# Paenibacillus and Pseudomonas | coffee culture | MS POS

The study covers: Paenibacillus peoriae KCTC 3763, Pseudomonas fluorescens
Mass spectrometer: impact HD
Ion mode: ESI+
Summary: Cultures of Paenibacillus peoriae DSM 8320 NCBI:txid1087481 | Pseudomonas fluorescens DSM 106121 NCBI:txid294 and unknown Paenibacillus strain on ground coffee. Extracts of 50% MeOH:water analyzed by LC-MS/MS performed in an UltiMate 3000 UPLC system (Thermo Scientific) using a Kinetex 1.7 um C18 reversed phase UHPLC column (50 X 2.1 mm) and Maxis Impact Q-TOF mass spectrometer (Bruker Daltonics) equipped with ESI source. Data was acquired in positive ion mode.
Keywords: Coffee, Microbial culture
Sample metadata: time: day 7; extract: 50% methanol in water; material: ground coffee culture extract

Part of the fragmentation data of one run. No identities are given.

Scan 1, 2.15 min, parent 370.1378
m/e RelativeIntensity
119.008 4
144.992 7
147.008 100
148.012 10
163.006 7
176.039 4
177.023 10
195.060 18
196.063 3
197.100 3
208.070 12
223.084 2
368.141 2

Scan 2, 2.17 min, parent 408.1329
m/e RelativeIntensity
138.028 6
194.051 5
195.059 100
196.062 11
204.035 9
210.050 7
217.044 32
223.043 5
232.048 56
235.056 8
241.054 85
287.047 5
320.091 34
406.177 5

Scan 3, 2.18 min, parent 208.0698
m/e RelativeIntensity
91.008 28
119.008 67
122.018 12
138.017 19
146.024 18
147.009 100
148.011 13
148.041 18
151.027 34
160.041 16
162.058 16
164.038 13
164.074 14
206.053 14

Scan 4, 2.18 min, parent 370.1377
m/e RelativeIntensity
119.008 3
138.028 3
144.992 6
147.009 100
148.012 11
163.006 5
176.039 3
177.023 11
190.057 2
195.059 23
196.062 3
197.100 3
208.070 12
368.141 2

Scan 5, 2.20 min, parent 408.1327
m/e RelativeIntensity
138.030 5
194.051 4
195.059 100
196.063 11
204.036 9
210.050 5
217.044 25
232.049 50
235.057 7
241.055 80
287.048 4
320.092 31
406.145 5
406.177 6

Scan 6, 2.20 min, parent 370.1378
m/e RelativeIntensity
119.008 4
138.028 6
144.992 5
147.008 100
148.012 9
163.006 5
176.041 4
177.024 12
190.058 2
195.059 30
196.063 4
197.100 6
208.070 13
368.140 3

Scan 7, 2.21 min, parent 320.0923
m/e RelativeIntensity
95.998 12
173.061 8
195.060 26
241.055 9
258.092 11
272.104 8
273.104 8
276.109 9
300.107 19
302.086 11
302.123 10
318.086 15
318.119 100
318.154 63

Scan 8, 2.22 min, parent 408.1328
m/e RelativeIntensity
138.029 5
194.052 5
195.059 100
196.062 13
204.035 8
210.052 4
216.036 5
217.044 18
223.044 5
232.049 40
235.057 3
241.054 62
320.092 27
406.179 8

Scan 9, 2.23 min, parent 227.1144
m/e RelativeIntensity
135.051 21
136.062 60
137.070 80
148.063 26
149.072 100
150.077 19
161.074 52
163.090 88
165.071 18
179.089 19
191.089 62
209.102 18
215.068 23
227.112 25

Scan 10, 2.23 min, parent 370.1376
m/e RelativeIntensity
119.009 5
138.028 7
144.993 11
147.008 100
147.040 5
148.012 9
163.006 5
176.041 6
177.023 17
195.059 50
196.062 6
197.101 11
208.070 9
368.139 5

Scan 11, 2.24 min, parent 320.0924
m/e RelativeIntensity
95.999 21
187.069 11
190.058 10
195.059 32
225.135 13
258.093 11
260.072 11
260.109 9
300.107 15
302.085 18
302.126 14
304.101 15
318.120 100
318.151 79

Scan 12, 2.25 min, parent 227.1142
m/e RelativeIntensity
122.042 15
134.046 16
136.061 52
137.070 100
147.055 14
148.064 32
149.072 97
161.074 33
163.089 91
165.070 14
191.089 61
209.102 18
215.069 17
227.114 31

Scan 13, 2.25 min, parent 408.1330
m/e RelativeIntensity
120.041 2
138.029 5
195.059 100
196.062 13
204.037 3
216.039 2
217.045 3
223.044 2
232.048 20
241.054 27
320.092 12
405.167 2
406.144 6
406.175 9

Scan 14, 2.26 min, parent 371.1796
m/e RelativeIntensity
90.008 10
129.026 10
138.029 14
144.992 25
147.009 100
147.040 18
148.014 12
163.006 12
176.040 11
177.024 50
195.059 69
196.064 10
197.100 36
208.071 16

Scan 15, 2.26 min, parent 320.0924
m/e RelativeIntensity
173.060 14
187.067 11
190.057 11
195.059 38
225.134 15
230.093 12
273.108 12
274.125 11
300.106 21
302.084 20
302.120 12
304.104 13
318.119 100
318.150 74

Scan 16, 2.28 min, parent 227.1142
m/e RelativeIntensity
134.045 21
135.052 21
136.062 56
137.070 100
148.064 26
149.071 96
161.074 48
163.089 87
179.088 21
191.089 72
213.052 21
215.032 26
215.068 28
227.114 36

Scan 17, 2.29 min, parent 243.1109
m/e RelativeIntensity
83.996 32
86.049 17
98.930 10
108.001 12
132.063 8
136.038 11
184.046 9
186.062 35
187.067 8
214.060 100
215.063 17
228.075 11
229.086 63
230.088 11

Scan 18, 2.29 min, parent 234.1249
m/e RelativeIntensity
108.001 40
122.019 62
137.023 38
146.024 40
160.042 49
175.046 41
176.039 50
188.076 47
190.056 42
216.040 42
217.048 47
232.073 100
232.109 88
234.124 91

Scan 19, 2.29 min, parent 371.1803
m/e RelativeIntensity
86.048 24
129.026 17
138.029 15
144.993 24
147.008 100
147.041 22
177.023 45
177.072 23
195.059 97
196.062 19
197.100 44
208.071 16
223.083 23
369.139 19

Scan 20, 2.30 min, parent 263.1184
m/e RelativeIntensity
108.001 21
116.029 15
120.040 100
134.023 15
136.039 13
151.052 13
152.036 56
160.043 13
163.005 34
202.059 13
207.038 31
261.107 18
261.139 18
263.120 18

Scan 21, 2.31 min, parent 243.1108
m/e RelativeIntensity
83.996 55
86.048 46
107.029 12
108.001 11
132.063 13
158.062 12
186.062 26
187.067 15
198.063 11
214.061 100
215.064 14
229.086 69
230.090 10
241.075 11

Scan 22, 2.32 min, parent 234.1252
m/e RelativeIntensity
108.001 28
122.020 55
137.022 31
147.032 29
160.042 56
162.058 38
176.041 31
188.043 33
188.076 30
190.057 34
217.047 32
232.073 100
232.108 84
234.125 85

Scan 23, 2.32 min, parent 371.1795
m/e RelativeIntensity
83.996 13
86.049 18
129.027 14
138.029 14
144.992 13
147.008 100
147.041 20
148.013 12
177.024 16
177.071 22
195.059 92
197.101 37
208.071 12
223.083 16

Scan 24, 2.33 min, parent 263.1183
m/e RelativeIntensity
103.010 13
108.001 20
116.028 23
120.040 100
151.051 15
152.036 82
162.058 13
163.007 17
174.060 12
202.060 13
207.039 27
218.092 17
261.106 16
261.139 13

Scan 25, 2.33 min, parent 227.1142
m/e RelativeIntensity
86.012 24
120.039 34
134.020 26
136.063 30
137.070 68
149.071 49
158.061 25
161.074 29
163.090 54
191.089 31
200.042 28
213.051 28
215.032 100
215.069 63

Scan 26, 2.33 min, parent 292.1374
m/e RelativeIntensity
80.984 20
95.998 27
96.036 24
98.051 50
120.041 19
136.038 25
150.043 20
202.059 19
244.076 26
246.091 27
290.085 37
290.121 100
290.157 52
292.137 72

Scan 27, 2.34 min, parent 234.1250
m/e RelativeIntensity
108.001 33
122.020 68
134.022 40
146.024 36
160.043 72
161.049 41
162.058 46
174.060 34
186.061 35
188.041 35
188.077 42
232.074 100
232.109 96
234.126 80

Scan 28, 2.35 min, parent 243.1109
m/e RelativeIntensity
83.996 50
86.048 53
107.029 20
120.040 16
158.062 15
163.092 19
184.046 13
186.061 47
187.068 17
198.064 18
214.060 100
215.062 16
229.085 80
241.077 17

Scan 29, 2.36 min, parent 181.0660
m/e RelativeIntensity
80.984 4
107.016 11
108.025 12
109.033 9
120.029 4
121.035 10
122.043 7
125.031 8
135.007 4
135.054 100
136.059 10
154.053 3
163.054 4
181.069 3

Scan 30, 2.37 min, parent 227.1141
m/e RelativeIntensity
120.040 48
133.039 37
134.045 48
136.063 42
137.069 100
149.072 76
161.073 87
163.089 84
165.069 33
186.058 30
191.091 59
211.060 97
215.032 41
215.068 50
